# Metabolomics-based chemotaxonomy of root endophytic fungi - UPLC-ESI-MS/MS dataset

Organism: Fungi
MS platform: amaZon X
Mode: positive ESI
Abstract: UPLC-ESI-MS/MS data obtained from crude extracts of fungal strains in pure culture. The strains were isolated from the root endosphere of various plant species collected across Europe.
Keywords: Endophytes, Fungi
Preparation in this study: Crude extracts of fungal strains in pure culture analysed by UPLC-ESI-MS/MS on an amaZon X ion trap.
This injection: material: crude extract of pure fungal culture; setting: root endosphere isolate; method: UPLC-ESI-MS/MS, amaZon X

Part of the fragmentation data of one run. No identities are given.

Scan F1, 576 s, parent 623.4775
{"ms2": {"295.1269": 11,"351.1074": 18,"369.1115": 75,"371.1942": 23,"423.1752": 100,"424.1867": 28,"441.2205": 15,"477.2480": 79,"478.2019": 11,"495.1961": 56,"496.2145": 12,"551.1604": 99,"552.2177": 35,"569.2058": 78,"570.0228": 9,"571.2325": 14,"576.1902": 14,"604.3533": 11}}

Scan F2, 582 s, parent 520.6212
{"ms2": {"184.0739": 48,"502.3202": 100,"503.2834": 35,"504.3108": 4}}

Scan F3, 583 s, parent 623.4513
{"ms2": {"369.1069": 20,"371.2394": 100,"372.2005": 24,"423.2000": 59,"477.2651": 26,"495.2321": 26,"496.2298": 16,"512.2600": 17,"551.1981": 32,"552.1854": 16,"569.2083": 45,"570.2127": 15,"576.1646": 50,"577.2756": 14,"578.1957": 25,"604.0769": 25,"605.0783": 25,"606.4070": 22}}

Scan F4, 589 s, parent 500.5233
{"ms2": {"154.1304": 20,"171.1163": 41,"244.1987": 10,"328.2599": 6,"341.2650": 4,"342.3392": 4,"388.2765": 70,"389.3094": 20,"438.1447": 6,"442.1520": 4,"463.3373": 4,"477.7816": 4,"481.3123": 10,"482.3893": 100,"483.3989": 57,"484.2723": 25,"485.3909": 4,"485.6834": 5}}

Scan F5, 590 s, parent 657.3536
{"ms2": {"259.1212": 9,"313.1737": 10,"317.1443": 12,"319.1860": 10,"331.2003": 68,"332.1973": 19,"333.1171": 8,"341.2180": 14,"359.1866": 31,"360.1405": 11,"377.1692": 100,"378.2022": 16,"379.1670": 14,"414.1611": 17,"620.2018": 7,"638.2019": 29,"639.2320": 9,"640.3240": 16}}

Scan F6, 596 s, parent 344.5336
{"ms2": {"102.1415": 39,"120.1146": 100,"121.0556": 9,"162.9771": 9,"196.0843": 3,"235.9594": 4,"246.0219": 3,"268.3167": 4,"282.1295": 6,"282.3294": 7,"300.3246": 78,"301.3340": 20,"307.0533": 5,"309.1548": 3,"315.2416": 11,"325.2264": 9,"325.9315": 4,"327.2392": 7}}

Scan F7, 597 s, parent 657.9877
{"ms2": {"245.1682": 22,"262.1064": 12,"264.0665": 10,"331.1987": 9,"351.1935": 8,"361.1431": 14,"367.1649": 8,"379.1890": 44,"380.1908": 12,"411.0356": 8,"414.1203": 100,"415.0172": 22,"600.1787": 24,"622.1052": 9,"632.6473": 7,"638.2295": 11,"639.1849": 10,"640.2874": 35}}

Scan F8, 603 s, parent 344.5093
{"ms2": {"120.1571": 100,"163.0961": 15,"187.2050": 16,"201.2045": 11,"227.1333": 12,"229.1510": 26,"231.0287": 11,"240.2242": 50,"282.2982": 13,"287.1375": 16,"299.2442": 10,"300.3210": 67,"307.1180": 15,"315.2305": 35,"325.2350": 85,"326.1918": 74,"327.1103": 48,"342.4111": 14}}

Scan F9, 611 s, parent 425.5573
{"ms2": {"156.1174": 8,"227.0884": 6,"241.2432": 6,"243.2256": 9,"244.1516": 10,"245.1289": 6,"254.2248": 15,"267.1540": 12,"268.1379": 8,"285.1521": 9,"307.3119": 12,"322.2946": 100,"323.3344": 25,"354.3224": 8,"406.2895": 34,"407.2827": 51,"408.3177": 32,"409.3759": 13}}

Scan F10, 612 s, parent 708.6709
{"ms2": {"297.0818": 10,"419.2155": 9,"587.3802": 61,"588.3774": 17,"622.2404": 13,"634.1366": 10,"648.2235": 12,"661.1116": 20,"661.9921": 15,"663.1247": 15,"663.4193": 16,"671.3369": 13,"684.8130": 9,"688.4565": 27,"689.3828": 38,"690.3901": 41,"691.2990": 100,"692.3406": 21}}

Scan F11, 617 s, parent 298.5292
{"ms2": {"119.1149": 7,"144.0532": 12,"187.0872": 13,"195.0844": 10,"209.9268": 7,"212.0524": 11,"245.2168": 11,"251.1395": 14,"255.1951": 33,"257.0538": 7,"263.2297": 26,"273.7226": 11,"278.8344": 39,"279.1856": 28,"280.1857": 32,"281.0170": 99,"281.2453": 100,"296.3343": 13}}

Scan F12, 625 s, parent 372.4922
{"ms2": {"270.2239": 9,"279.2451": 5,"282.2812": 51,"283.3016": 100,"284.2061": 27,"300.3000": 83,"301.3166": 22,"310.2781": 13,"318.1219": 5,"324.1783": 5,"325.1655": 5,"335.2159": 8,"353.1124": 15,"354.3459": 43,"355.0020": 20,"355.2755": 14,"356.1299": 7,"361.7406": 5}}

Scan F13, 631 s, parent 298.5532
{"ms2": {"104.9907": 8,"133.0844": 16,"135.1092": 10,"174.1471": 11,"186.1160": 12,"193.0843": 9,"199.0529": 10,"241.1231": 13,"253.2304": 41,"261.0533": 12,"268.2733": 100,"270.3003": 53,"275.8025": 9,"278.2323": 13,"279.2446": 11,"280.0232": 40,"282.3344": 9,"283.3028": 13}}

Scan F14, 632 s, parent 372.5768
{"ms2": {"229.1304": 6,"268.1937": 14,"282.3385": 19,"283.2595": 100,"284.2895": 14,"300.2466": 43,"301.3088": 8,"310.3157": 20,"311.1556": 8,"313.3363": 7,"317.2613": 7,"318.3636": 6,"327.2902": 12,"335.1844": 22,"353.2247": 76,"354.2830": 30,"355.1086": 48,"356.0415": 10}}

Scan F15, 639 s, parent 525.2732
{"ms2": {"152.0547": 47,"179.9583": 10,"181.0881": 7,"227.1860": 10,"277.1647": 9,"279.0984": 10,"293.1110": 100,"294.0453": 21,"295.0552": 9,"337.0202": 11,"337.2367": 16,"363.1614": 13,"407.1576": 57,"408.2247": 18,"421.1907": 15,"509.3804": 12,"515.5765": 8,"517.6176": 7}}

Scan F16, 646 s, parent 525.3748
{"ms2": {"152.0695": 39,"180.1307": 10,"181.0890": 14,"277.1075": 13,"293.1206": 100,"294.1305": 25,"295.0903": 21,"327.0697": 11,"337.1263": 44,"361.1626": 12,"363.2476": 9,"379.1923": 13,"393.2574": 34,"407.2630": 12,"421.2225": 19,"507.2961": 20,"508.2387": 74,"509.2947": 44}}

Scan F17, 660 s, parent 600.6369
{"ms2": {"327.1066": 5,"371.2185": 5,"415.2328": 40,"416.2404": 7,"518.6509": 4,"519.5419": 4,"536.5125": 6,"546.4689": 96,"547.4773": 69,"548.3748": 7,"554.3116": 3,"564.4726": 94,"565.4786": 45,"566.4964": 9,"581.4315": 26,"582.4375": 100,"582.8517": 7,"583.4208": 34}}

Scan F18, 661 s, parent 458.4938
{"ms2": {"315.1799": 12,"439.3205": 10,"440.3585": 12,"441.2612": 100,"442.2583": 21}}

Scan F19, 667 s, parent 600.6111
{"ms2": {"177.0749": 4,"256.9359": 5,"257.2256": 7,"301.2507": 10,"309.0602": 3,"415.2334": 20,"495.3174": 5,"539.2943": 6,"546.4451": 5,"547.4771": 3,"564.5024": 6,"582.4895": 9,"583.3326": 100,"584.2937": 17}}

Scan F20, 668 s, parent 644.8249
{"ms2": {"257.1485": 12,"265.1329": 5,"300.9695": 5,"309.1290": 5,"407.2656": 3,"415.3248": 6,"459.1958": 22,"460.1954": 3,"527.3633": 4,"539.3728": 3,"540.2595": 4,"583.2816": 6,"621.1949": 3,"625.3635": 33,"626.2727": 12,"626.4619": 5,"627.3500": 100,"628.3415": 18}}

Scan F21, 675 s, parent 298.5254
{"ms2": {"170.9698": 37,"172.2060": 74,"174.8656": 35,"185.9211": 38,"205.1781": 47,"212.1155": 63,"213.2407": 36,"238.2103": 43,"239.3026": 43,"245.1797": 64,"254.2641": 74,"255.1705": 70,"261.3302": 48,"263.1740": 100,"273.7595": 43,"279.0012": 74,"279.2917": 92,"280.2402": 36}}

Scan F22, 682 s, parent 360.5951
{"ms2": {"231.2086": 4,"268.2973": 100,"341.3610": 13,"342.1822": 4}}

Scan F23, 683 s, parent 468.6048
{"ms2": {"283.1601": 19,"310.2790": 3,"423.3096": 5,"433.2775": 8,"450.3761": 16,"451.3042": 100,"452.3208": 31,"453.2260": 4}}

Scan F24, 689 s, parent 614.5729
{"ms2": {"177.0949": 4,"221.0684": 5,"327.1702": 3,"371.2190": 7,"415.2123": 100,"416.1984": 13,"578.4416": 9,"579.4214": 4,"595.4161": 3,"596.4777": 9,"597.0306": 4,"597.3861": 19,"598.3062": 4}}

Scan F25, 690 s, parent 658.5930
{"ms2": {"221.0738": 5,"353.1655": 4,"371.1604": 5,"415.2086": 7,"459.2212": 100,"460.2398": 15,"638.4370": 3,"639.3729": 4,"640.3294": 13,"641.3401": 27,"642.2509": 6}}

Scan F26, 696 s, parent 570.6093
{"ms2": {"177.0994": 4,"283.1667": 5,"327.2783": 3,"371.1690": 100,"372.2018": 15,"553.3240": 23,"554.3547": 9}}

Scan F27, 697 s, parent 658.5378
{"ms2": {"459.2315": 41,"460.1966": 8,"638.4216": 13,"639.3557": 8,"639.5761": 5,"640.3309": 100,"641.3259": 62,"642.3382": 15}}

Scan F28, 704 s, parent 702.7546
{"ms2": {"221.1130": 8,"265.0936": 8,"271.1662": 5,"309.1873": 7,"315.2389": 9,"328.1729": 3,"371.0961": 5,"397.2615": 4,"415.2714": 4,"459.2504": 4,"503.2621": 21,"504.2212": 5,"597.3319": 9,"683.4654": 6,"684.1644": 3,"685.3556": 100,"686.1241": 3,"686.3679": 14}}

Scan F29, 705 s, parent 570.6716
{"ms2": {"177.1149": 7,"221.1021": 5,"265.1179": 4,"271.2349": 4,"283.1712": 5,"311.3007": 8,"315.2710": 4,"327.2943": 5,"371.1776": 78,"372.1958": 15,"460.3237": 7,"552.2363": 3,"553.3544": 100,"554.3411": 25}}

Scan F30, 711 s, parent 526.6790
{"ms2": {"315.1667": 4,"327.2044": 19,"509.3544": 100,"510.3135": 29}}

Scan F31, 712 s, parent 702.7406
{"ms2": {"271.0201": 9,"309.1656": 9,"327.1039": 7,"371.1522": 37,"372.1798": 12,"441.1674": 8,"503.1844": 49,"504.2364": 10,"588.2877": 7,"655.0370": 10,"656.1458": 6,"667.3821": 10,"682.5280": 10,"683.3469": 21,"684.2341": 15,"684.5017": 11,"685.3418": 100,"686.3989": 24}}

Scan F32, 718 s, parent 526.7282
{"ms2": {"327.1680": 50,"328.2170": 6,"393.2638": 5,"508.2306": 4,"508.5425": 4,"509.3238": 100,"510.3567": 29}}

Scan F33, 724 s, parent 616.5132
{"ms2": {"580.4430": 100,"581.4453": 33,"582.4562": 4,"598.4245": 16,"598.5999": 4,"599.0693": 4,"599.4128": 8}}

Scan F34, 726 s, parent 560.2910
{"ms2": {"373.2547": 11,"391.2437": 20,"409.3014": 22,"427.3121": 41,"428.2979": 24,"515.1722": 11,"516.0529": 11,"525.2273": 12,"526.5613": 14,"527.2961": 12,"540.3807": 25,"541.2195": 31,"541.5127": 15,"542.3280": 100,"542.9806": 15,"543.3205": 59,"544.3477": 59,"544.5251": 14}}

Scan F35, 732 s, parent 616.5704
{"ms2": {"315.2900": 4,"330.0694": 5,"416.2126": 4,"463.1062": 5,"463.9381": 6,"561.4799": 5,"579.4553": 12,"580.4617": 100,"581.4205": 37,"582.5510": 3,"596.4888": 5,"597.4695": 50,"598.4216": 48,"598.8662": 6,"599.4042": 12,"601.1857": 9}}

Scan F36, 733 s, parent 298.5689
{"ms2": {"133.0841": 78,"153.0539": 26,"161.0833": 69,"174.0623": 82,"195.0846": 28,"213.0675": 29,"213.2115": 25,"245.1475": 25,"252.7412": 62,"253.1511": 26,"254.3026": 43,"254.8657": 38,"255.1055": 41,"259.0840": 23,"279.2310": 100,"280.2426": 99,"281.1157": 58,"283.1154": 35}}

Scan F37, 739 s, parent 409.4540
{"ms2": {"195.0520": 9,"199.0606": 6,"209.1119": 8,"211.1194": 55,"212.1066": 11,"225.1067": 9,"251.1637": 11,"253.1916": 6,"265.1171": 8,"269.1568": 100,"270.2213": 13,"281.1943": 5,"285.1949": 8,"321.1351": 6,"363.2686": 5,"390.8734": 10,"391.2563": 58,"392.2555": 14}}

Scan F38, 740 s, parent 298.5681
{"ms2": {"133.0468": 28,"157.1153": 14,"182.0532": 26,"186.9776": 16,"212.0844": 15,"227.1925": 10,"239.2095": 13,"241.2499": 47,"245.0533": 26,"250.7973": 33,"253.2719": 40,"255.2093": 32,"261.0384": 27,"275.8575": 10,"278.9312": 10,"279.2517": 100,"280.0214": 14,"281.0242": 11}}

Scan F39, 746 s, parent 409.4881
{"ms2": {"152.0419": 9,"162.0840": 7,"190.1334": 13,"191.1718": 6,"195.1253": 10,"211.1220": 29,"239.1908": 9,"241.2338": 8,"264.1934": 7,"267.1706": 5,"269.1805": 25,"270.0840": 7,"283.1578": 19,"363.2232": 22,"390.2800": 11,"391.2191": 100,"392.2951": 23,"407.4709": 10}}

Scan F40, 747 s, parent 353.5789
{"ms2": {"103.0978": 9,"174.1190": 19,"175.0844": 11,"193.9281": 11,"211.9596": 9,"223.9904": 9,"243.2082": 21,"258.8040": 11,"275.1779": 14,"308.8657": 11,"317.1751": 13,"319.3639": 12,"331.9280": 10,"332.2739": 18,"334.0789": 100,"334.2673": 39,"335.3704": 45,"337.0847": 11}}

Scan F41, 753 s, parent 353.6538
{"ms2": {"115.1155": 15,"171.0842": 17,"197.1152": 16,"216.9142": 18,"290.9904": 13,"296.0552": 14,"306.2738": 39,"309.1454": 20,"311.0828": 15,"317.1439": 13,"317.3361": 13,"325.1865": 14,"329.7312": 17,"333.7474": 16,"334.1034": 78,"334.3646": 57,"335.2351": 100,"336.3347": 76}}

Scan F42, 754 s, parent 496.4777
{"ms2": {"283.1182": 12,"479.3247": 100,"480.3082": 26}}

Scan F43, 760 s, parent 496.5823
{"ms2": {"259.0522": 3,"283.1575": 46,"284.1835": 5,"381.2322": 5,"384.2809": 4,"439.2575": 6,"477.3429": 3,"478.1457": 5,"478.5032": 4,"479.3203": 100,"480.0113": 6,"480.3092": 20}}

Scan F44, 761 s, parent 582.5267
{"ms2": {"284.1917": 14,"294.2457": 18,"371.2039": 49,"426.3076": 14,"519.7351": 15,"523.3002": 14,"530.4286": 28,"535.5374": 14,"546.4102": 15,"548.3677": 33,"562.6523": 19,"563.3069": 29,"563.7155": 13,"564.4295": 100,"565.5481": 29,"566.3250": 28,"566.5369": 25,"567.3318": 32}}

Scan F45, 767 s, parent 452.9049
{"ms2": {"172.2067": 9,"184.2298": 5,"310.3774": 11,"312.3729": 100,"313.3606": 21,"314.3760": 5}}

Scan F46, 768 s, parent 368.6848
{"ms2": {"116.9284": 21,"217.0532": 23,"229.1471": 50,"240.1165": 40,"242.0651": 34,"267.0844": 22,"277.3344": 42,"284.7690": 37,"300.7277": 29,"303.0530": 22,"324.3653": 100,"328.1334": 20,"333.0848": 31,"346.3858": 20,"350.3195": 49,"351.1211": 43,"351.2739": 21,"352.3485": 32}}

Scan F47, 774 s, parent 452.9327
{"ms2": {"173.2176": 10,"184.1639": 25,"239.1022": 32,"309.1235": 11,"310.3484": 37,"311.2919": 8,"313.3606": 100,"407.3583": 11,"408.1642": 11,"410.2040": 12,"411.2183": 26,"413.1858": 17,"433.0207": 15,"433.4672": 9,"434.1176": 14,"434.7834": 10,"435.2699": 70,"436.2795": 40}}

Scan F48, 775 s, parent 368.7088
{"ms2": {"131.1156": 14,"197.1781": 17,"201.0647": 15,"257.1807": 13,"273.2717": 15,"296.3542": 23,"301.2405": 22,"309.1860": 13,"311.0659": 14,"321.1382": 25,"322.1826": 23,"324.3090": 100,"344.7539": 17,"345.7810": 20,"349.2331": 93,"350.2379": 38,"351.2589": 45,"353.1924": 13}}

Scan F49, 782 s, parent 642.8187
{"ms2": {"265.1459": 4,"299.1757": 8,"343.2202": 9,"415.2491": 19,"416.2407": 4,"537.3199": 3,"581.3700": 6,"625.3690": 100,"626.0692": 7,"626.3710": 19}}

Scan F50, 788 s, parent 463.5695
{"ms2": {"198.7742": 7,"277.1562": 9,"279.2872": 12,"280.2006": 9,"333.2564": 8,"355.1864": 100,"356.2296": 13,"385.1498": 7,"403.2709": 11,"406.0228": 9,"407.2986": 10,"419.3792": 8,"421.2530": 10,"444.3052": 20,"445.3219": 26,"446.3426": 16,"447.0702": 15,"447.2972": 16}}

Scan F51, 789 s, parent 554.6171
{"ms2": {"327.1531": 14,"537.3602": 100,"538.3452": 27,"539.3588": 6}}

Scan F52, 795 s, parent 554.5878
{"ms2": {"255.2135": 5,"283.2452": 3,"299.1823": 9,"300.2919": 4,"311.2615": 3,"327.1562": 17,"343.2696": 6,"361.1293": 5,"371.1573": 11,"405.1248": 3,"406.9827": 3,"425.2459": 4,"510.3713": 6,"536.4810": 7,"536.8940": 4,"537.3453": 100,"538.2925": 30,"539.3212": 11}}

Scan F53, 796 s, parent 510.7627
{"ms2": {"211.1543": 4,"256.2635": 20,"283.2687": 29,"284.2709": 3,"311.3044": 6,"327.1798": 8,"339.2016": 3,"385.1961": 3,"418.3113": 3,"429.2202": 5,"463.0038": 5,"465.2390": 4,"492.4324": 7,"492.7982": 7,"493.3202": 100,"494.3434": 31,"495.3046": 12}}

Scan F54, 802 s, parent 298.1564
{"ms2": {"148.1296": 17,"159.0976": 23,"162.1783": 14,"173.0871": 19,"191.8967": 16,"210.0417": 31,"225.1728": 22,"234.2406": 14,"239.1833": 62,"250.9582": 40,"252.8316": 26,"256.2408": 23,"263.0225": 25,"279.2805": 100,"280.0234": 32,"280.2496": 40,"291.7413": 23,"292.2922": 22}}

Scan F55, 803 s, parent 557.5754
{"ms2": {"283.3340": 22,"311.2882": 11,"327.1658": 10,"371.2057": 89,"372.1443": 12,"439.3907": 31,"515.0730": 26,"516.0532": 17,"517.0470": 9,"537.3931": 9,"538.4351": 49,"539.3426": 100,"540.3112": 27,"541.1841": 15,"546.8998": 10,"547.7571": 15,"548.8757": 18,"549.3992": 10}}

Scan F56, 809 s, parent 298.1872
{"ms2": {"173.1157": 32,"183.1678": 26,"209.1467": 15,"212.2471": 33,"221.1468": 16,"239.2404": 14,"241.2157": 20,"251.2977": 39,"252.1851": 37,"252.7700": 38,"253.1663": 43,"255.0526": 16,"255.9908": 13,"270.2097": 17,"273.7780": 21,"278.2665": 14,"279.1606": 100,"282.1776": 13}}

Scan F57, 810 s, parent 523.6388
{"ms2": {"177.0866": 19,"189.1054": 16,"221.1560": 14,"232.9883": 18,"257.2406": 50,"283.1862": 41,"301.1530": 21,"339.2231": 70,"405.2916": 15,"451.3087": 40,"463.2880": 45,"464.2452": 22,"465.2343": 25,"477.2721": 13,"504.2803": 24,"505.3438": 32,"506.4322": 32,"507.3503": 100}}

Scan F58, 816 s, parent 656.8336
{"ms2": {"265.1459": 4,"313.2326": 10,"357.2146": 6,"415.2029": 13,"595.1060": 3,"595.4949": 4,"638.6731": 4,"639.3792": 100,"640.4429": 18,"641.4750": 4}}

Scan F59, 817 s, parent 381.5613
{"ms2": {"171.1155": 8,"195.0425": 14,"237.2019": 21,"251.1782": 10,"296.2449": 9,"296.8653": 9,"320.3837": 10,"322.2274": 11,"334.0750": 18,"338.8781": 10,"339.2012": 15,"340.1473": 10,"354.1187": 8,"362.4214": 8,"363.3266": 100,"363.9802": 13,"364.2611": 26,"367.4280": 9}}

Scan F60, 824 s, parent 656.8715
{"ms2": {"302.1501": 11,"313.1227": 11,"379.2621": 9,"383.1730": 10,"415.2042": 10,"459.1306": 11,"459.3537": 11,"551.3639": 10,"610.3734": 10,"611.5359": 9,"620.3843": 10,"621.4008": 18,"637.2491": 9,"638.3267": 10,"639.3812": 100,"639.9566": 11,"640.3243": 69,"641.3417": 22}}

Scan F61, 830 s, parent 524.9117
{"ms2": {"177.1609": 4,"270.2435": 4,"283.1816": 3,"315.2250": 5,"327.1613": 31,"479.2884": 3,"506.4509": 3,"507.3753": 100,"508.3587": 31,"509.3500": 26}}

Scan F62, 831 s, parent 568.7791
{"ms2": {"221.0791": 6,"264.8448": 5,"269.2544": 10,"283.1738": 12,"314.1101": 5,"327.1697": 12,"371.2003": 42,"421.2010": 5,"506.4165": 5,"511.4187": 11,"523.1314": 5,"533.4204": 7,"550.3212": 5,"550.5403": 7,"551.3760": 100,"552.0684": 7,"552.4337": 24,"553.3213": 36}}

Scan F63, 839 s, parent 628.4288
{"ms2": {"223.0256": 12,"269.1580": 23,"281.2166": 12,"283.2507": 30,"355.1028": 51,"371.0840": 31,"371.7074": 14,"415.2077": 61,"514.3715": 14,"569.3721": 13,"589.2617": 12,"591.3503": 13,"593.4413": 32,"608.4018": 12,"609.3575": 40,"609.7811": 19,"610.4598": 78,"611.4171": 100}}

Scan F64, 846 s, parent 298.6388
{"ms2": {"123.1158": 71,"133.0767": 81,"150.1469": 39,"171.1138": 21,"175.1156": 34,"177.1783": 74,"183.0526": 23,"184.8028": 36,"195.1755": 59,"237.1466": 41,"250.8148": 27,"252.7406": 82,"253.1813": 67,"255.2094": 30,"270.2240": 37,"279.2512": 91,"280.1846": 100,"281.1678": 23}}

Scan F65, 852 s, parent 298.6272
{"ms2": {"126.9280": 10,"133.1466": 14,"193.2090": 17,"199.1467": 19,"227.2405": 9,"242.1469": 36,"245.0841": 10,"250.8031": 20,"253.1391": 24,"254.2716": 18,"255.1897": 36,"262.2406": 10,"263.1782": 27,"270.8347": 39,"279.2041": 100,"280.1271": 11,"280.8962": 10,"282.2717": 18}}

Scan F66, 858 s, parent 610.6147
{"ms2": {"268.9402": 13,"269.9803": 3,"284.9409": 10,"354.9999": 100,"356.0282": 26,"357.0031": 13}}

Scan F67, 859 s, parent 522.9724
{"ms2": {"270.3260": 73,"296.2784": 4,"298.3589": 100,"299.3363": 17}}

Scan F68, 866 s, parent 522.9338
{"ms2": {"151.0967": 4,"268.2872": 5,"269.2878": 4,"270.2947": 65,"271.3079": 13,"298.3584": 100,"299.3561": 21,"311.3634": 7,"369.4280": 4,"453.1469": 4,"461.2030": 5,"465.4091": 5,"503.9499": 4,"504.3972": 9,"505.2863": 15,"506.3323": 5,"507.1076": 10,"507.4264": 13}}

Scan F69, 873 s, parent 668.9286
{"ms2": {"282.2376": 6,"283.2388": 72,"284.2499": 16,"311.2751": 100,"312.3223": 21,"325.2934": 14,"368.3375": 6,"429.0132": 10,"593.3688": 27,"594.3745": 12,"631.4862": 9,"632.6183": 18,"650.5500": 97,"650.9746": 7,"651.4081": 25,"651.6722": 46,"652.5132": 9,"652.8045": 6}}

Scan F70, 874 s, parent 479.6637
{"ms2": {"197.0812": 100,"239.2001": 11,"283.2151": 7,"308.3658": 15,"362.3759": 9,"367.0617": 13,"407.0237": 13,"421.1626": 12,"433.2130": 12,"435.2946": 20,"444.3030": 8,"460.2628": 15,"461.3974": 76,"462.4311": 18,"462.9754": 7,"463.3855": 68,"464.3069": 20,"464.5190": 12}}

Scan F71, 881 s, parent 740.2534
{"ms2": {"233.1159": 100,"309.1232": 70,"407.0339": 51,"425.2845": 54,"483.1994": 70,"523.1721": 55,"541.3846": 67,"545.0220": 49,"579.1886": 67,"600.4102": 51,"614.2731": 46,"616.4417": 71,"617.3844": 80,"674.4286": 65,"709.3276": 48,"715.9495": 71,"723.3199": 68,"729.7741": 66}}

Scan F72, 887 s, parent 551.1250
{"ms2": {"283.1342": 6,"299.3751": 17,"341.2351": 4,"447.3897": 4,"534.3816": 4,"535.3977": 100}}

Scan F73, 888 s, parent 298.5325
{"ms2": {"105.1153": 11,"133.0714": 100,"174.9595": 17,"186.2084": 16,"187.1780": 18,"228.1467": 25,"238.0531": 18,"239.0706": 41,"241.3066": 10,"245.0846": 17,"251.1465": 18,"253.1603": 21,"256.1253": 14,"262.9910": 35,"268.1154": 12,"279.1125": 41,"279.2745": 29,"281.1149": 21}}

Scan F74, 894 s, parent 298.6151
{"ms2": {"127.1469": 34,"129.0468": 48,"133.1725": 100,"150.0210": 33,"162.8345": 34,"174.9348": 44,"177.1487": 35,"196.9905": 67,"198.9907": 34,"223.0214": 36,"237.1836": 67,"239.1226": 51,"241.2294": 79,"253.1403": 42,"279.1729": 67,"280.1463": 57,"281.1380": 60,"282.3053": 62}}
